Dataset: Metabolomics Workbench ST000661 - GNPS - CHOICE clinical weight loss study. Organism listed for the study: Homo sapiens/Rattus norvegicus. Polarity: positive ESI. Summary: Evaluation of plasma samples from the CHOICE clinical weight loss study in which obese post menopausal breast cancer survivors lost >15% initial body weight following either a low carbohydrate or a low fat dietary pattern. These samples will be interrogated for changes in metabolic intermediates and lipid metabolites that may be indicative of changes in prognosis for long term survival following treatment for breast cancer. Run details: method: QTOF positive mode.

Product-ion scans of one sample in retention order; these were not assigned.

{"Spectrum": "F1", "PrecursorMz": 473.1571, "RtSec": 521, "peaks": {"237.0831": 100,"195.0371": 99,"116.9674": 41,"134.9799": 15,"473.1587": 14,"279.0946": 13,"390.9840": 8,"116.9830": 5,"114.9489": 5}}

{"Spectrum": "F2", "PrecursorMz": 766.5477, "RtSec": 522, "peaks": {"308.2977": 100,"581.5480": 62,"59.0655": 34,"361.2773": 29,"577.5162": 26,"580.5430": 21,"579.5458": 18,"493.3871": 17,"706.5259": 16,"467.3759": 15,"748.6078": 13,"723.4860": 13,"184.0721": 13,"658.5870": 13,"625.5181": 11,"295.1986": 11,"764.2014": 11,"549.4796": 11,"467.3961": 11,"688.5910": 9,"97.1044": 8,"748.5034": 8,"706.4921": 8,"387.2859": 8,"632.6350": 7,"300.2870": 7,"282.2757": 5,"282.2829": 5,"650.6595": 5,"161.1342": 5,"60.0841": 5,"60.0730": 4,"264.2650": 3}}

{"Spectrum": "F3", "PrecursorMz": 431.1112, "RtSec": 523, "peaks": {"237.0828": 100,"195.0358": 63,"116.9678": 17,"431.1111": 7,"134.9785": 4,"152.9884": 2}}

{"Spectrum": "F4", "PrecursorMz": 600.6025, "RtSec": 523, "peaks": {"600.6041": 100,"264.2683": 76,"250.2518": 21,"250.2755": 5,"264.2384": 2}}

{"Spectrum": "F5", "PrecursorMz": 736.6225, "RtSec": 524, "peaks": {"736.6172": 100,"727.5620": 91,"359.2197": 33,"383.3646": 31,"701.5724": 23,"369.3488": 11,"431.2727": 9,"383.3903": 8,"179.0021": 8,"273.2568": 7,"701.6005": 6,"728.3041": 5,"718.5950": 5,"319.2361": 5,"439.3727": 5,"683.5726": 4,"439.3815": 3,"189.1665": 3,"147.1154": 3,"184.0701": 3,"718.6329": 3,"161.1348": 2}}

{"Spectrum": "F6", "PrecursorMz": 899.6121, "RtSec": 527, "peaks": {"602.5215": 100,"899.6113": 70,"195.0357": 66,"600.5061": 57,"601.5186": 47,"882.7623": 39,"599.5034": 28,"621.4929": 6,"604.5363": 4,"116.9706": 4,"263.2404": 3,"864.7368": 3,"705.5733": 2,"896.8403": 2,"265.2516": 2,"839.5308": 2,"882.8196": 2,"237.0824": 2}}

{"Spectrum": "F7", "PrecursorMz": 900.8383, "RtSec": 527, "peaks": {"601.5190": 100,"603.5335": 64,"883.7747": 18,"599.5038": 9,"602.5225": 7,"600.5060": 4,"195.0370": 2,"865.7672": 2}}

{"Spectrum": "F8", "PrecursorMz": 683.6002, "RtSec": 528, "peaks": {"683.5971": 100,"665.6626": 72,"445.3703": 29,"427.3589": 16,"578.5258": 12,"579.5403": 11,"165.0922": 11,"647.6508": 9,"410.3327": 8,"383.4088": 8,"494.4276": 7,"177.0891": 5,"203.1101": 4,"282.2803": 4,"231.1439": 4,"151.0703": 4,"409.3357": 3,"382.4072": 3,"264.2646": 3,"550.4804": 3,"522.4886": 3,"521.4509": 3,"245.1549": 3,"399.3641": 3,"383.3277": 3,"300.2900": 2,"217.1205": 2,"341.0932": 2}}

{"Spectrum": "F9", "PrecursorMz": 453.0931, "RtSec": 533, "peaks": {"259.0663": 100,"453.0914": 37,"217.0179": 36}}

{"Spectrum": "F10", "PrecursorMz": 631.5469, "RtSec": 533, "peaks": {"631.5547": 100,"369.3649": 18,"369.3473": 17,"437.1948": 10,"293.2170": 5,"263.1959": 4,"273.2545": 3,"264.2632": 3,"293.2018": 2,"135.1177": 1}}

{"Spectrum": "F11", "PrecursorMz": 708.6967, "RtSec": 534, "peaks": {"708.6976": 100,"59.0640": 16,"409.3326": 11,"603.5300": 5,"411.3449": 5,"575.5024": 5,"435.3485": 4,"632.6354": 4,"264.2702": 3,"650.6489": 2,"706.4492": 2,"491.4025": 1,"614.6229": 1,"547.4691": 1,"519.4486": 1,"706.4927": 1,"265.2525": 1,"59.0890": 1,"547.4817": 1,"463.3863": 1,"491.4273": 1,"263.2397": 1}}

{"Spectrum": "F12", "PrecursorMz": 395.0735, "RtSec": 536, "peaks": {"201.0453": 100,"395.0739": 69,"140.9871": 20,"219.0532": 9,"98.9410": 6,"232.9850": 5,"114.9333": 4,"158.9957": 4,"335.0602": 3}}

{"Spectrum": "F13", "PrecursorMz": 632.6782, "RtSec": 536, "peaks": {"264.2690": 100,"614.6245": 26,"282.2792": 20,"252.2688": 11,"602.6219": 7,"368.3896": 5,"630.6299": 3}}

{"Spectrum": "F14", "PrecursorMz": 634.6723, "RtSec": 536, "peaks": {"265.2722": 100,"264.2694": 95,"616.6301": 37,"266.2752": 35,"283.2821": 15,"282.2809": 13,"252.2687": 10,"632.6356": 9,"604.6319": 8,"253.2729": 7,"369.3911": 6,"284.2868": 6,"370.4005": 3}}

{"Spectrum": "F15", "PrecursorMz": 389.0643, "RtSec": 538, "peaks": {"195.0366": 100,"116.9688": 33,"371.0550": 15,"134.9789": 5,"389.0675": 4,"152.9893": 3}}

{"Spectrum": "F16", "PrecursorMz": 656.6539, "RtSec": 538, "peaks": {"656.6551": 100,"647.4600": 91,"441.2925": 30,"591.3915": 20,"347.1820": 13,"549.2896": 8,"385.2291": 7,"313.2780": 6,"235.0454": 5,"309.0458": 5,"291.1211": 5,"621.5884": 4,"551.5059": 3,"281.0131": 2,"147.1231": 2,"439.3828": 2,"291.1100": 2,"189.1631": 2,"309.0529": 2}}

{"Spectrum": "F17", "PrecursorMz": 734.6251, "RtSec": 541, "peaks": {"734.6203": 100,"184.0729": 27,"437.3656": 25,"601.5153": 24,"435.3442": 22,"439.3750": 9,"601.5527": 5,"263.2392": 5,"407.3205": 4,"463.3764": 3,"383.3601": 3,"717.6055": 2,"629.5395": 2,"547.5173": 2,"489.3886": 2,"545.4573": 2,"407.3057": 1,"397.3759": 1,"573.4760": 1,"573.4996": 1}}

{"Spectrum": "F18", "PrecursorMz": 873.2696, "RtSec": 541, "peaks": {"873.2637": 100,"575.5023": 98,"599.5057": 45,"855.7454": 17,"59.0630": 11,"573.5021": 9,"357.0716": 6,"855.7728": 6,"601.5231": 6,"599.5608": 5,"577.5309": 5,"573.4625": 5,"855.7188": 4,"266.9963": 2,"245.2257": 2}}

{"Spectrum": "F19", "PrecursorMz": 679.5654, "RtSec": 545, "peaks": {"679.5699": 100,"619.5045": 38,"637.5127": 12,"620.5074": 11,"563.4404": 9,"297.1491": 8,"353.2240": 6,"661.6705": 6,"563.4625": 5,"299.1651": 4,"395.2684": 3,"661.4565": 3,"661.5580": 3,"619.1921": 3,"485.3942": 3,"359.2268": 2,"283.1382": 2,"637.5335": 2,"203.1071": 2,"341.2049": 2,"83.0882": 2,"619.3501": 1}}

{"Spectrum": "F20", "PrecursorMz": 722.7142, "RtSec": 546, "peaks": {"722.7151": 100,"59.0632": 14,"575.5106": 6,"720.4013": 5,"369.3454": 5,"425.3618": 4,"581.5514": 3,"720.4455": 2,"449.3683": 2,"561.4875": 2,"646.6392": 2,"423.3608": 2,"603.5355": 2,"452.2240": 1,"451.3784": 1,"310.3117": 1,"664.6693": 1,"292.3068": 1,"59.0910": 1,"705.5026": 1,"381.3538": 1,"704.6928": 1,"646.6656": 1,"628.6243": 1}}

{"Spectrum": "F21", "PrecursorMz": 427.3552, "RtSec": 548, "peaks": {"185.1125": 100,"165.0890": 72,"217.1186": 53,"139.1124": 34,"232.9848": 33,"116.9777": 31,"189.0877": 30,"185.1188": 29,"165.0984": 28,"205.1260": 15,"232.9992": 11,"191.1285": 10,"137.0776": 8,"121.1030": 8,"81.0747": 6}}

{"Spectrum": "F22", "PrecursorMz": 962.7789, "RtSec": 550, "peaks": {"927.7433": 100,"625.5184": 39,"623.5068": 13,"339.2882": 6,"918.7301": 5,"645.4896": 5,"285.2254": 4,"599.4963": 3,"909.7450": 3,"877.7209": 3,"945.7495": 3,"944.7535": 3,"945.8023": 3,"900.7070": 3,"647.4981": 2,"880.7347": 2,"861.6969": 2}}

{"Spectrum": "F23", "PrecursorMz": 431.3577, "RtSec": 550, "peaks": {"237.0829": 100,"195.0361": 87,"116.9689": 25,"134.9788": 5}}

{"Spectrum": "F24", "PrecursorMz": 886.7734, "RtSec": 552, "peaks": {"886.7653": 100,"869.7238": 61,"589.4868": 29,"613.4828": 27,"575.5038": 19,"277.2165": 7,"599.5010": 6,"601.5196": 5,"587.4969": 4,"195.0353": 4,"868.7244": 2,"851.7072": 2,"196.0373": 2,"798.6324": 2,"615.4938": 2,"868.6993": 2,"184.0720": 1,"179.1427": 1,"745.6104": 1,"587.4652": 1}}

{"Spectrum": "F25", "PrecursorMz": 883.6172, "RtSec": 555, "peaks": {"195.0361": 100,"883.6119": 86,"577.5266": 14,"551.5070": 10,"116.9690": 6,"576.5339": 4,"627.5309": 3,"601.5308": 3,"605.4975": 2,"605.5634": 2,"601.5026": 2,"865.6060": 2,"865.6724": 2}}

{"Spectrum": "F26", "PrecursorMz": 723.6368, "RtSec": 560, "peaks": {"723.6405": 100,"663.4519": 55,"706.6251": 16,"607.3862": 16,"688.6317": 13,"706.4904": 11,"59.0654": 10,"641.5139": 10,"398.3906": 10,"664.4698": 10,"495.2613": 9,"551.3270": 8,"309.0431": 8,"467.3506": 7,"625.5201": 6,"370.3530": 6,"397.3780": 6,"582.5385": 6,"385.3715": 5,"603.5283": 5,"705.4647": 5,"591.3732": 5,"663.2979": 4,"721.3033": 4,"591.3990": 4,"681.4783": 4,"339.2978": 4,"457.2968": 4,"426.3996": 4,"424.3885": 4,"370.3705": 3,"337.0788": 3,"705.5145": 3,"369.3574": 3,"687.5161": 3,"423.3843": 3}}

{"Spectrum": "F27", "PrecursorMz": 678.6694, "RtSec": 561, "peaks": {"660.6674": 100,"264.2680": 45,"678.6722": 32,"620.5135": 20,"642.6519": 17,"580.5358": 9,"282.2827": 3,"252.2710": 3}}

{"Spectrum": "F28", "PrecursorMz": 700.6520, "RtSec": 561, "peaks": {"700.6610": 100,"602.5297": 13,"580.5472": 11,"602.5115": 6,"698.2983": 2,"384.3825": 2,"419.4222": 1,"120.9659": 1,"272.2637": 1,"682.4980": 1}}

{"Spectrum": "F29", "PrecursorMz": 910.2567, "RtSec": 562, "peaks": {"910.2591": 100,"906.7582": 43,"597.4827": 14,"598.4886": 12,"625.5157": 11,"431.0877": 11,"357.0649": 5,"356.0624": 5,"433.0776": 4,"342.0165": 3,"359.0706": 3,"430.1164": 3,"417.0408": 3,"606.5540": 3,"432.0930": 2,"358.0722": 2,"430.0848": 2,"623.4940": 2,"223.0811": 2,"430.0956": 2,"429.0858": 2,"259.2104": 2,"221.0919": 2,"185.0745": 1,"283.0414": 1,"607.5758": 1,"268.0042": 1,"601.5304": 1,"355.0729": 1}}

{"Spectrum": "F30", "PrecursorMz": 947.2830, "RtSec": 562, "peaks": {"947.2856": 100,"59.0641": 4,"775.5491": 2,"469.3493": 2,"880.4826": 1}}

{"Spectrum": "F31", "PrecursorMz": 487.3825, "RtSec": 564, "peaks": {"487.3800": 100,"427.0139": 75,"427.3607": 70,"445.3643": 53,"165.0970": 21,"232.9830": 18,"151.0741": 15,"324.9069": 14,"165.0888": 12,"203.1048": 11,"177.0887": 9,"399.3685": 8,"217.0129": 6,"205.1202": 6,"189.0861": 6,"146.8780": 2,"485.7834": 2,"69.0729": 2}}

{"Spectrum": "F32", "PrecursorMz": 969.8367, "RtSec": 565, "peaks": {"969.8359": 100,"184.0735": 16,"685.5710": 4,"651.5344": 1,"884.7677": 1}}

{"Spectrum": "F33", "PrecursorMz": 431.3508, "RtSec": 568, "peaks": {"237.0832": 100,"195.0365": 69,"116.9687": 18,"431.3556": 15,"134.9793": 4,"167.0705": 2}}

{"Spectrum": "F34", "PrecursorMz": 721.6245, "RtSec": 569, "peaks": {"721.6237": 100,"580.5408": 14,"451.2231": 5,"59.0625": 4,"59.0717": 2,"587.4369": 1,"335.2552": 1}}

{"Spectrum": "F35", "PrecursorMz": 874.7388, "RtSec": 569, "peaks": {"601.5201": 100,"575.5043": 99,"577.5190": 88,"857.7561": 17,"603.5347": 8,"576.5092": 7,"600.5060": 4,"263.2382": 3,"839.7530": 3}}

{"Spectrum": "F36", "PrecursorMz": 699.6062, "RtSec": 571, "peaks": {"699.6083": 100,"397.3834": 44,"601.5168": 25,"579.5304": 12,"579.5543": 6,"303.2329": 5,"147.1169": 4,"447.2895": 4,"369.3607": 3,"677.4967": 3,"395.3690": 2,"315.3083": 2,"243.2122": 2,"175.1473": 2,"137.1313": 2,"197.0780": 2,"161.1313": 2,"215.1816": 2,"133.0994": 2,"287.2797": 1,"317.2121": 1,"149.1379": 1,"229.1962": 1,"397.4294": 1,"123.1193": 1,"327.3011": 1,"261.2636": 1,"257.2209": 1,"247.2502": 1,"203.1834": 1,"109.1051": 1,"179.1834": 1}}

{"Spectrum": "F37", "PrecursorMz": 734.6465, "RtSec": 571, "peaks": {"734.6484": 100,"395.3653": 72,"397.3854": 68,"184.0737": 44,"699.6063": 16,"717.5935": 13,"305.2447": 11,"413.3845": 10,"159.1173": 7,"163.1530": 6,"147.1182": 6,"413.3607": 5,"395.4002": 5,"369.3539": 5,"716.6473": 3}}

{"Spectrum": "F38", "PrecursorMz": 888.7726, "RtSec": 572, "peaks": {"888.7809": 100,"589.5214": 15,"591.5290": 13,"575.5092": 8,"601.5168": 8,"615.5042": 7,"871.7471": 4,"567.4465": 4,"603.5288": 2,"853.7172": 2,"623.5021": 2,"853.7531": 2,"647.5051": 2,"871.7713": 2,"621.4962": 2,"573.4800": 2,"602.5198": 1,"853.6833": 1,"551.4998": 1,"569.4538": 1,"830.7040": 1,"615.5453": 1,"263.2360": 1,"195.0354": 1,"590.5075": 1,"577.5148": 1,"599.5027": 1,"597.4794": 1,"871.6964": 1,"337.2719": 1,"541.4276": 1,"587.5087": 1,"577.5447": 1,"871.6635": 1,"599.6207": 1,"587.6296": 1}}

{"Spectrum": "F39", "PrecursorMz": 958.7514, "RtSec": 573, "peaks": {"958.7407": 100,"647.5039": 30,"941.7168": 12,"575.5250": 9,"941.7681": 7,"941.8525": 6,"601.5151": 5,"577.5131": 5,"361.2758": 4,"637.4755": 4,"605.5421": 3,"604.5347": 3,"601.5288": 3,"898.4406": 3,"821.4581": 3,"59.0628": 3,"624.5045": 3,"600.5088": 3,"591.5103": 3,"599.5084": 2,"631.4863": 2,"613.5049": 2,"647.5257": 2,"245.2298": 2,"195.0399": 1}}

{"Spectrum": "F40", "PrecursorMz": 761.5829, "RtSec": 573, "peaks": {"761.5850": 100,"184.0730": 18,"431.2862": 5,"743.6098": 5,"185.0760": 4,"473.3477": 3,"743.6448": 3,"683.5634": 2,"221.0468": 2,"759.1530": 1,"701.5805": 1,"411.3197": 1,"219.1780": 1}}
